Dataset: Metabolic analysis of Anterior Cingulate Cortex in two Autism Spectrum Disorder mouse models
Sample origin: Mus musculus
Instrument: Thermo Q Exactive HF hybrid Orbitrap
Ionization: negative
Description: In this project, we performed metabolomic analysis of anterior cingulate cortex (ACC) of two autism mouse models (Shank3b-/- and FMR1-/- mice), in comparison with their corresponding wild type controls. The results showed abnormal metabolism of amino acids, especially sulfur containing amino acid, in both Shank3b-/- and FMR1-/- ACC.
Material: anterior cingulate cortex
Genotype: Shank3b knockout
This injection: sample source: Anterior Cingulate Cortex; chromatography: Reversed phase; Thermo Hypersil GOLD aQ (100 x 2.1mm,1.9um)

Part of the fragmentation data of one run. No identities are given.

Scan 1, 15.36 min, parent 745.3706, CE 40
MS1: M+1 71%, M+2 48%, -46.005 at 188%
(302.3072 10000)
(501.0952 9106)
(685.3462 8892)
(302.2652 5020)
(83.9844 2301)
(441.1269 2271)
(172.9470 2239)
(378.0827 2208)

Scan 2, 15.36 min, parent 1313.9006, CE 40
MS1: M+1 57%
(790.5394 10000)
(327.2340 3347)
(283.2679 2871)
(298.9037 1544)
(325.8062 1302)
(140.0116 1287)
(195.8643 1250)
(1143.9513 1144)

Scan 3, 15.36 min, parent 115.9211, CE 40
(115.9210 10000)
(99.9261 3940)

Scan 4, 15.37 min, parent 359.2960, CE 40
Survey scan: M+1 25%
(359.2966 10000)
(302.2797 1259)
(142.9250 630)
(101.1416 622)
(155.7130 612)
(274.4356 597)
(64.5040 555)
(106.7740 526)
(292.5723 506)
(87.2685 479)
(70.3795 478)
(118.3135 467)

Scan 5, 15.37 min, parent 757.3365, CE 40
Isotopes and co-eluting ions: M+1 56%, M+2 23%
(115.9214 10000)
(130.9444 3638)
(302.3072 3040)
(536.7982 1157)
(536.4650 1157)
(153.9403 1026)

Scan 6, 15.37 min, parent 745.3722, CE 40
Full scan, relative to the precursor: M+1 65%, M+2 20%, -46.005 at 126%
(501.0928 10000)
(685.3521 9702)
(463.9103 2114)
(152.9959 1901)
(242.2918 1881)
(102.8981 1873)

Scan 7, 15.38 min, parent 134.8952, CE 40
(134.8951 10000)
(99.9261 545)
(120.9778 77)
(117.9200 70)

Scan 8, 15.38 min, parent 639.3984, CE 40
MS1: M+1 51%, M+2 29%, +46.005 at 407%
(395.1758 10000)
(639.3973 2827)
(363.1502 2700)
(302.2939 992)
(379.1449 533)

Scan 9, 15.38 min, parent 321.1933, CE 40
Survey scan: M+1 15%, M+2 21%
(321.1927 10000)
(303.1821 4666)
(76.9702 4592)
(287.1502 1038)
(94.9809 1019)
(150.9893 1014)
(152.9688 486)
(305.1636 461)
(228.2424 420)
(270.8792 410)
(74.9908 404)
(149.1291 389)
(146.9936 366)
(74.0452 359)

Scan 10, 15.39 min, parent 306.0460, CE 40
(302.2973 10000)
(288.0363 6836)
(175.0218 5146)
(174.0241 5122)
(235.2945 2859)
(194.7978 2272)
(62.9603 2148)

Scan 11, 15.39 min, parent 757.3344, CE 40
(115.9211 10000)
(130.9445 3442)
(302.2990 1506)
(462.7559 1401)
(215.7751 1361)
(372.0562 1249)
(266.7057 1164)
(214.9856 1076)

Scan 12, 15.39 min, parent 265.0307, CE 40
(133.0095 10000)
(221.0252 2898)
(265.0319 2720)
(131.0144 1803)
(96.9610 1483)
(202.9707 1252)
(194.2392 1218)

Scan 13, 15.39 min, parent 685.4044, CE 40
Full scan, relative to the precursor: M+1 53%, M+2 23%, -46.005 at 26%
(381.1602 10000)
(625.3825 5630)
(363.1502 3882)
(210.9565 776)
(423.1171 735)
(441.1269 723)
(365.1274 690)
(459.1355 457)

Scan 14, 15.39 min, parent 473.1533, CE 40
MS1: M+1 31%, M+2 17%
(473.1541 10000)
(228.9287 2438)
(423.1161 1704)
(270.9231 1361)
(455.1396 1301)
(302.3068 1071)
(302.2723 1033)
(463.7986 862)
(376.2790 839)
(78.9992 798)
(63.9910 739)

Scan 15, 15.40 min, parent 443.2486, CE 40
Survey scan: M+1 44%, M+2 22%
(359.1546 10000)
(427.2180 4963)
(443.2489 2996)
(335.3907 601)

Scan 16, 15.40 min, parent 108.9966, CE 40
(76.9703 10000)
(108.9967 3528)
(94.9810 2546)
(60.9755 687)
(90.9859 519)

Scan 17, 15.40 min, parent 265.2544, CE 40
(265.2546 10000)
(133.0098 9448)
(96.9605 3315)
(221.0230 2651)
(132.0135 2069)
(131.0145 1820)
(59.0139 1251)
(80.9997 1218)

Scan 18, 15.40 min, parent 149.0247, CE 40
(141.8764 10000)
(58.2464 9387)
(87.4613 8767)
(101.1443 8578)
(99.3623 8470)
(52.6173 7927)
(51.6007 7686)
(102.6734 7566)

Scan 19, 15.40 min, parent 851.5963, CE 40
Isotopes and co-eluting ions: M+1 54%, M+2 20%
(607.3669 10000)
(363.1517 3721)
(851.5945 2671)
(474.1179 2418)
(335.9398 2211)
(375.6774 2166)
(496.9455 2129)
(311.1323 2019)
(70.9811 1868)
(129.9122 1843)
(337.9765 1825)

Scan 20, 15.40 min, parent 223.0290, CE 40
(223.0292 10000)
(177.9034 2136)
(74.9908 1562)
(149.0097 1492)
(176.8962 1026)
(102.9576 816)
(99.9260 775)
(99.0790 717)
(67.0120 673)

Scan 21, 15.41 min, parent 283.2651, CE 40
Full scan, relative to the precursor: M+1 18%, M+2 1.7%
(283.2650 10000)
(70.8154 106)

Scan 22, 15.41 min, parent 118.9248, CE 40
(118.9246 10000)
(101.9244 352)
(99.9264 197)

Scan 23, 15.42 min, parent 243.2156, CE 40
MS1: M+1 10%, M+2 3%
(243.2160 10000)
(142.9253 7769)
(141.9286 2371)
(227.1835 807)
(199.8504 728)
(143.9253 554)
(80.9659 451)

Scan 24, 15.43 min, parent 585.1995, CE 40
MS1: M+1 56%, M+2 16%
(200.8601 10000)
(99.9262 5771)
(302.3075 1827)
(199.8519 1061)
(216.8546 832)
(202.9876 604)
(137.9676 591)
(221.8675 579)
(174.9145 549)

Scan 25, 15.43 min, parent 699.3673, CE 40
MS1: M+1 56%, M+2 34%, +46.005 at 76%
(699.3663 10000)
(302.2866 3127)
(423.1157 2651)
(455.1398 2405)
(395.1743 2003)
(639.3961 1467)

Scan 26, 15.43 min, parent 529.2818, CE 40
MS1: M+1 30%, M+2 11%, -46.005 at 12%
(116.9289 10000)
(529.2812 8462)
(302.3102 3269)
(302.2732 2522)
(142.9255 1656)
(179.1495 1625)
(89.9402 1283)

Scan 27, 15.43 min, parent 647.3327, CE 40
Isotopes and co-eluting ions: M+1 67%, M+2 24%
(647.3279 10000)
(302.2827 9648)
(612.1199 3096)
(172.9527 2991)
(288.3468 2654)
(67.0475 2429)
(94.9466 2250)
(97.8651 2201)

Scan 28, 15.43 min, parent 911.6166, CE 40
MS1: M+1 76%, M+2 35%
(302.2948 10000)
(607.3701 5542)
(851.5879 3894)
(842.2508 3757)
(88.9936 3079)

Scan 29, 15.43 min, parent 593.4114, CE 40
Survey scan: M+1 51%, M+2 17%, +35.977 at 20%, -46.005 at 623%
(569.4446 10000)
(356.5062 8828)
(155.7547 8486)
(70.1392 8208)
(100.6660 7998)
(70.2012 7705)
(118.6499 7568)

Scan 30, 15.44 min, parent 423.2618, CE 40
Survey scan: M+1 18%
(59.0140 10000)
(294.6993 5078)
(139.9579 4807)
(294.1208 4729)
(82.9954 4590)
(123.8814 4482)
(237.7641 4387)

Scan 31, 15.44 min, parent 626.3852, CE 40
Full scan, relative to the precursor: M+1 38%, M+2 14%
(382.1618 10000)
(381.1601 6543)
(626.3851 3320)
(364.1512 2966)
(363.1497 2164)
(59.0140 1201)
(565.5399 1055)
(566.5410 887)
(210.9558 732)
(366.1307 651)
(365.1295 518)

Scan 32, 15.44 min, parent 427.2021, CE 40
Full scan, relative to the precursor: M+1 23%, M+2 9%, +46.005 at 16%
(182.9793 10000)
(168.9637 5435)
(395.1739 2466)
(427.2036 2141)
(363.1509 1234)
(302.3044 780)
(208.9786 636)

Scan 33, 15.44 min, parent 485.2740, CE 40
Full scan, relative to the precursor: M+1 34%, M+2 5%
(115.9210 10000)
(116.9290 9570)
(302.3037 2490)
(485.2704 2316)
(208.9765 785)
(346.3438 764)
(213.0137 733)
(103.9118 650)
(64.0850 640)

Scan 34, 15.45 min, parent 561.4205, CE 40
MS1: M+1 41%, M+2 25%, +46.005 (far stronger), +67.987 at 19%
(561.4199 10000)
(302.3081 5029)
(375.9960 1627)
(216.9764 1472)
(56.9090 1451)
(432.3029 1423)

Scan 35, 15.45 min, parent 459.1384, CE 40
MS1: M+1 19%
(459.1370 10000)
(214.9145 3193)
(108.0562 2441)
(165.8425 1965)
(345.9126 1880)
(157.1903 1875)

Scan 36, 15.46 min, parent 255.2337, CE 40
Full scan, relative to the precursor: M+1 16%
(255.2338 10000)
(63.8080 125)

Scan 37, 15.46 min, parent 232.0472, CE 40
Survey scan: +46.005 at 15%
(232.0468 10000)
(59.0139 8784)
(142.9259 3169)
(143.9254 3076)
(100.9998 2092)
(70.0932 1874)
(194.2476 1709)

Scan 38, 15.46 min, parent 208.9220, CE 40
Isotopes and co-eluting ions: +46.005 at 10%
(178.9111 10000)
(59.0140 1782)
(177.9034 1564)
(208.9212 1559)
(151.8347 1133)

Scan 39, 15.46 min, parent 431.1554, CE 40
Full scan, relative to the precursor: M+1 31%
(302.2822 10000)
(160.9360 8784)
(142.9255 8647)
(116.9287 7759)
(431.1520 4272)
(387.1494 3823)
(99.9265 3770)
(58.0789 3013)
(195.0430 2900)
(103.0214 2654)

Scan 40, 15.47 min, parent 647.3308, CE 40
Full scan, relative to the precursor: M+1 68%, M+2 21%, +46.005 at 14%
(647.3316 10000)
(302.2866 2198)
(63.0850 1912)
(58.9089 1798)

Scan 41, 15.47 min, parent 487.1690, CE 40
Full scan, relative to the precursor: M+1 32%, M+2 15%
(487.1695 10000)
(455.1413 2192)
(302.3055 2122)
(423.1162 1926)
(209.1564 1396)
(302.2737 1241)
(284.9402 1212)
(228.9792 1211)
(119.1598 1140)
(243.7931 1107)
(100.1225 1017)
(92.1020 959)

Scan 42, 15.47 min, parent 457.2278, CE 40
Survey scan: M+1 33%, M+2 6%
(115.9212 10000)
(172.9561 791)
(457.2211 767)
(302.2975 703)
(99.9257 504)

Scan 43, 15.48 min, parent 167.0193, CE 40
(147.0260 10000)
(153.0047 7241)
(64.4949 3452)
(75.1426 3259)
(89.6049 3257)
(66.3467 3152)
(61.3171 3137)
(58.2408 2952)

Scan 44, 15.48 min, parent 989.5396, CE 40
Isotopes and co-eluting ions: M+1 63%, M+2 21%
(501.0940 10000)
(727.3016 2307)
(745.3082 1426)
(802.5217 1287)
(194.0941 1224)
(800.7611 1207)
(189.1633 1143)
(387.6726 1135)
(451.1787 1103)

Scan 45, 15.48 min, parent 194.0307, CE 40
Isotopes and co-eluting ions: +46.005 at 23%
(130.0177 10000)
(189.0660 6880)
(84.1580 6851)
(131.0149 6533)
(79.5844 6387)
(66.2802 5972)

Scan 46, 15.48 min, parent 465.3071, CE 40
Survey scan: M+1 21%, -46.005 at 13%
(59.0140 10000)
(302.3061 4941)
(251.2502 4202)
(302.2702 4187)
(82.9026 4109)
(116.9288 4004)
(50.0513 3660)
(172.9515 3552)
(132.0547 3533)
(140.8391 3518)
(129.9125 3257)

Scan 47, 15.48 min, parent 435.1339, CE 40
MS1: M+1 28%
(435.1355 10000)
(400.9804 5142)
(405.1166 4746)
(109.1462 4636)

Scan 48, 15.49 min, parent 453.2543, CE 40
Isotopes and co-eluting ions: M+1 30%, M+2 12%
(59.0141 10000)
(393.2347 1992)
(149.0101 817)
(303.1827 519)
(302.2945 425)

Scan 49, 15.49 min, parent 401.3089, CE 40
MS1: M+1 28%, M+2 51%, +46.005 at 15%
(283.2653 10000)
(117.0364 6270)
(302.2920 1699)
(208.8095 1613)
(59.9474 1554)
(166.0653 1436)
(164.9323 1368)

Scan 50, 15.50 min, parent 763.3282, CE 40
(274.8819 10000)
(501.0906 2500)
(519.1038 2411)
(302.2952 2323)
(558.5798 1152)
(495.0930 1133)
(66.9873 1003)
(53.0020 991)

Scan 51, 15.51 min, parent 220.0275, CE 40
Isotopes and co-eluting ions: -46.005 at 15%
(220.0272 10000)
(143.9248 703)
(89.0023 636)
(88.0060 442)
(55.0117 280)

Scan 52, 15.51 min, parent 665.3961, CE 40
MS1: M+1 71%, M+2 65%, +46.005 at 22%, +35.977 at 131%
(56.9772 10000)
(178.9992 9268)
(201.0853 8438)
(560.7677 8374)

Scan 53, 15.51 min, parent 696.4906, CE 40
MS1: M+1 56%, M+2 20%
(115.9210 10000)
(302.2920 8013)
(640.5207 7651)
(571.4184 7231)
(96.9400 6938)
(220.9068 6006)
(77.9805 5933)
(613.1610 5781)
(138.0342 5747)
(218.8786 4998)

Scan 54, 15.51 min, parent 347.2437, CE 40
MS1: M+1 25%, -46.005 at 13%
(302.3134 10000)
(302.2733 8184)
(262.9933 4402)
(149.1361 4336)
(91.0940 3618)

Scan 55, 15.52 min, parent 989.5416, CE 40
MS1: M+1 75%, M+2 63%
(501.0941 10000)
(302.2994 4143)
(745.3071 2710)
(727.3068 1902)
(479.0249 1395)
(345.9122 1213)
(240.9373 1201)
(388.3190 1137)
(355.9897 1126)
(110.9689 1123)
(111.1008 1097)

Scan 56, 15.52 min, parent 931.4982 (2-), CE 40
(931.5009 10000)
(290.0891 3209)
(1276.6434 2385)
(1691.4258 2090)
(214.6850 1419)

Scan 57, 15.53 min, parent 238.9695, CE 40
(59.0141 10000)
(223.0282 5767)
(133.1758 1420)
(182.0391 1170)
(223.9762 1125)

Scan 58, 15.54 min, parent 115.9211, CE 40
(115.9210 10000)
(99.9261 4011)

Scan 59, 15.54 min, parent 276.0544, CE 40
(130.0176 10000)
(276.0569 8037)
(131.0145 6670)
(145.0303 5410)
(245.0381 3655)
(234.1797 3345)
(73.0786 3064)

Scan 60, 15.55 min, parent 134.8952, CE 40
(134.8950 10000)
(99.9260 594)
(120.9776 115)
(117.9194 72)
(126.8897 64)
(119.0480 64)
(109.9604 60)
(116.9902 57)
(55.0765 57)

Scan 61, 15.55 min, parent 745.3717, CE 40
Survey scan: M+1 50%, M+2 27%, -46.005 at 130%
(685.3539 10000)
(501.0925 7671)
(423.1162 2769)
(282.8159 2354)
(645.8568 2225)
(293.3588 1819)

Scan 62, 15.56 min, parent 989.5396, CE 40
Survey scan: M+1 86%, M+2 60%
(501.0934 10000)
(745.3102 3308)
(302.3122 2866)
(302.2718 1871)
(727.3053 1169)
(835.0189 1151)
(447.2693 1077)
(367.2159 1063)
(149.1226 948)
(110.8971 908)

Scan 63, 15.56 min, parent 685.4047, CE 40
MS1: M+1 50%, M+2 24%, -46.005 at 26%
(381.1602 10000)
(625.3818 5469)
(363.1500 3525)
(365.1281 751)
(302.3067 616)
(210.9559 574)
(423.1141 566)
(441.1224 511)

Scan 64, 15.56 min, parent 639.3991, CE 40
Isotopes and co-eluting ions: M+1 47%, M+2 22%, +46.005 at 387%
(395.1757 10000)
(363.1494 3157)
(639.3994 2839)

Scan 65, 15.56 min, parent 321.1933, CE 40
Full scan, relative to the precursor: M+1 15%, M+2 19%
(321.1926 10000)
(303.1819 4385)
(76.9703 4302)
(94.9809 1210)
(150.9895 969)
(287.1524 687)
(305.1607 605)
(129.9111 434)
(50.9254 388)

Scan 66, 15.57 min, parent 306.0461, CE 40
(174.0243 10000)
(288.0352 6636)
(175.0211 5098)
(169.6348 2788)
(96.6122 2576)
(58.1531 2485)
(96.6194 2397)

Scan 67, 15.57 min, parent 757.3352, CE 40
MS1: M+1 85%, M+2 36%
(115.9211 10000)
(130.9447 5200)
(302.2961 5020)
(651.8551 1409)
(64.9037 1206)
(342.3955 1166)

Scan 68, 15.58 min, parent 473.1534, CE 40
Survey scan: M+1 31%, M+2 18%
(473.1529 10000)
(228.9296 2805)
(423.1185 1317)
(455.1400 1226)
(270.9206 905)
(401.9016 578)
(254.9327 571)

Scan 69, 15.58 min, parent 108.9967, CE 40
(76.9704 10000)
(108.9967 2866)
(94.9808 2610)
(90.9856 704)
(60.9754 550)
(50.9443 434)
(80.9711 405)

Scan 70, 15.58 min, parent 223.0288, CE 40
(223.0300 10000)
(149.0105 1931)
(74.9911 1310)
(99.9259 1108)
(177.9034 1105)
(192.9255 949)
(199.8513 848)
(105.0400 613)
(71.1020 543)

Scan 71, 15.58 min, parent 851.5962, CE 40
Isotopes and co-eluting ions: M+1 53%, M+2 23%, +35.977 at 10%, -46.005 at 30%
(607.3766 10000)
(851.5870 5269)
(363.1515 1786)
(378.1960 1617)
(425.4735 1547)

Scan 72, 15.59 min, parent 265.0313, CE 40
(133.0096 10000)
(96.9602 2290)
(131.0144 1949)
(221.0241 1827)
(265.0307 1738)
(142.9253 1202)
(121.0404 1038)
(59.0143 1031)
(211.1136 988)

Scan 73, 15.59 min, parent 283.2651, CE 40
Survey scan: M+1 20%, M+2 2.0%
(283.2651 10000)
(199.8500 83)

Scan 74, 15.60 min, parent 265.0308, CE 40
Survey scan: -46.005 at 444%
(133.0095 10000)
(221.0233 2712)
(265.0295 2581)
(96.9600 1996)
(131.0142 1613)
(183.9344 921)
(189.0917 917)
(59.0040 836)

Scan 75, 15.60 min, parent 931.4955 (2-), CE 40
(931.5007 10000)
(290.0883 1641)
(1572.8524 1548)
(302.2803 1381)
(283.2683 1338)
(209.0917 1157)
(888.1816 1112)
(1739.6179 1091)
(194.7591 1062)
(1046.0341 922)
(403.2084 839)

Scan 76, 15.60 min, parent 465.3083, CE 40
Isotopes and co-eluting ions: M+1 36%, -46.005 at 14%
(59.0140 10000)
(451.2537 4260)
(254.7363 3977)
(129.9082 3691)
(112.0545 3420)

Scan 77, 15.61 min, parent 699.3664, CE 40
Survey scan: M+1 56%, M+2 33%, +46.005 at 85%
(699.3669 10000)
(639.3951 2042)
(395.1741 1792)
(455.1358 1564)
(423.1125 1455)
(388.3582 886)
(303.2177 886)
(190.2096 876)
(684.4618 869)
(111.9162 826)
(322.3933 821)
(297.1598 801)
(81.1044 784)

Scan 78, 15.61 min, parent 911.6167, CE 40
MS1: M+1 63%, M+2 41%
(302.3025 10000)
(607.3741 7471)
(851.5964 5493)
(302.2661 5449)
(165.9554 3726)
(391.0270 3311)

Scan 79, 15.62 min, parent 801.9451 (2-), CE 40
(773.2824 10000)
(159.4231 8828)

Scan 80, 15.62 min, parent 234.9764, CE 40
(59.0140 10000)
(207.9526 470)

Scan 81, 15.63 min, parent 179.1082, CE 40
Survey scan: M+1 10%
(179.1083 10000)
(155.8386 787)

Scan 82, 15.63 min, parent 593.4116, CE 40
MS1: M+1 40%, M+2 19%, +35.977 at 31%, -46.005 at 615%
(302.2848 10000)
(129.9123 6533)
(67.0028 5088)
(302.3185 4932)
(134.8751 3875)

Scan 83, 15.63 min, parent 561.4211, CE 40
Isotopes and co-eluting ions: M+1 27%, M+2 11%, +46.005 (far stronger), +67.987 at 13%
(561.4170 10000)
(302.3120 3701)
(548.6628 2228)
(433.9933 1969)

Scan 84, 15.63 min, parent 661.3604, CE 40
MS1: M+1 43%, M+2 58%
(592.8015 10000)
(299.7915 9194)
(300.8476 8413)
(76.9419 7949)
(73.0858 7783)

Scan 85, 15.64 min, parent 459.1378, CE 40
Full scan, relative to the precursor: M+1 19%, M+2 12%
(459.1391 10000)
(441.1267 3455)
(423.1164 2164)
(214.9144 1887)
(272.1487 1802)
(260.0693 1652)
(270.9203 1625)
(127.9648 1377)

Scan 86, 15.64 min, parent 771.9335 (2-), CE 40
(309.2788 10000)
(835.2899 7294)
(352.7122 6211)
(673.1863 6136)
(172.5378 5796)
(133.3302 5557)
(1168.7357 5497)
(111.4868 5212)
(453.2641 5122)
(155.2679 4963)
(244.9230 4743)

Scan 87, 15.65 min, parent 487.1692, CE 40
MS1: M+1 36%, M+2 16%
(487.1687 10000)
(423.1154 1669)
(302.3125 1660)
(284.9384 1410)
(302.2732 1337)
(455.1422 968)
(172.9522 807)
(242.9467 799)
(77.1081 757)
(145.1661 721)
(107.0828 693)

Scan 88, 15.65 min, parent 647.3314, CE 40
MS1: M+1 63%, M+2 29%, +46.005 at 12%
(647.3334 10000)
(300.1581 3252)
(438.4170 2830)
(609.6403 2700)
(58.9186 2477)

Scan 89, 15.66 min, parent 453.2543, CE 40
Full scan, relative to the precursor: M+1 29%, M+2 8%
(59.0142 10000)
(306.3273 1854)
(82.8828 1675)
(157.0268 1675)
(182.0425 1597)

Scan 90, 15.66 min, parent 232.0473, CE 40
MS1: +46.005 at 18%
(232.0475 10000)
(59.0141 7041)
(143.9250 2815)
(142.9256 1847)
(199.7622 1201)
(215.8609 1064)
(147.1791 1058)

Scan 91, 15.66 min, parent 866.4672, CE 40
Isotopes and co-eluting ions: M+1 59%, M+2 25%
(78.9594 10000)
(302.2819 7065)
(303.2339 5957)
(283.2657 3701)
(281.2499 3208)
(792.5491 2988)
(657.6688 2598)
(438.2639 2568)
(311.9867 2440)
(295.9205 2306)
(338.0027 2299)
(122.8316 2263)
(245.8318 2146)
(302.6812 2092)
